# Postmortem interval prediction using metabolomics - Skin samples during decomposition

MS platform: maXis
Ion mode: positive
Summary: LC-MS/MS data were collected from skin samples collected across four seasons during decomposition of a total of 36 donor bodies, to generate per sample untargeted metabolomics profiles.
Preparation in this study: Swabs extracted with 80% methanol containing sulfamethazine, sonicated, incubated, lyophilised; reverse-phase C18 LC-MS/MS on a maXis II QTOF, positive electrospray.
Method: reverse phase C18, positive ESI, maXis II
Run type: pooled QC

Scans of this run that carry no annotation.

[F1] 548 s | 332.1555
above 25% of base peak	149.0631, 150.0608
below 25%	151.1167, 164.9130, 209.0895, 284.8213, 325.9362

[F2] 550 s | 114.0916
above 25% of base peak	114.0921
below 25%	113.0779, 113.1055, 113.5479

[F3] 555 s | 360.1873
above 25% of base peak	163.0746
below 25%	105.0359, 160.9562, 164.1731, 211.0683, 360.1845

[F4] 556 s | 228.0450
above 25% of base peak	228.0423
below 25%	141.0906, 211.1340

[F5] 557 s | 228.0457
above 25% of base peak	228.0440
below 25%	97.1030

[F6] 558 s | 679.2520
above 25% of base peak	337.1036, 365.1347
below 25%	338.1046, 365.0344, 366.1401, 367.1389

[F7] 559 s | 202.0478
above 25% of base peak	202.0504
below 25%	163.0277, 165.0771

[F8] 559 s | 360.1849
above 25% of base peak	163.0757
below 25%	195.0607, 324.2954, 341.1593, 343.1473

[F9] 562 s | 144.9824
above 25% of base peak	121.9472, 121.9655, 144.9809
below 25%	103.9619, 123.9512, 131.9440, 131.9621, 139.9857

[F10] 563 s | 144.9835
above 25% of base peak	121.9671, 144.9805
below 25%	103.9429, 121.9137, 122.9761, 131.9612, 133.9799

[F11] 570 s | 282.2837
above 25% of base peak	163.1363, 245.2235, 247.2462, 265.0205

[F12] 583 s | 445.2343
above 25% of base peak	132.1106, 189.0483, 239.0158, 287.0815, 287.1034, 293.3081, 302.9776, 315.1038, 343.1539, 443.3360, 443.5217
below 25%	132.0944, 210.8878

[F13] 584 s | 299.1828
above 25% of base peak	299.1845
below 25%	150.1257, 183.1422, 243.0905, 253.1534, 282.1534, 297.0864

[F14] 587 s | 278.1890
above 25% of base peak	107.9679, 179.0694, 233.1297, 251.0624

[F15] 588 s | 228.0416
above 25% of base peak	228.0434
below 25%	179.9931, 201.9567, 211.1283

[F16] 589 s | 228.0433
above 25% of base peak	228.0411
below 25%	227.1553, 227.2222, 228.1357

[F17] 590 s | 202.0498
above 25% of base peak	202.0486
below 25%	87.0386, 125.9572

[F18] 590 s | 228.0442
above 25% of base peak	228.0424
below 25%	97.1031, 107.0643, 203.9718

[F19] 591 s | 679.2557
above 25% of base peak	337.1068, 365.1351
below 25%	338.0866, 338.1105, 366.1382

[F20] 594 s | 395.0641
above 25% of base peak	337.0965
below 25%	158.9607, 190.8773, 226.9527, 337.3309, 338.1005, 339.1065, 360.9950, 393.2834

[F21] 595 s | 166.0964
above 25% of base peak	124.0884, 125.0749

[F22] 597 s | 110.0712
above 25% of base peak	110.0728
below 25%	100.4571

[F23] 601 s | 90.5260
above 25% of base peak	87.0023, 87.5072, 88.0157, 89.0182
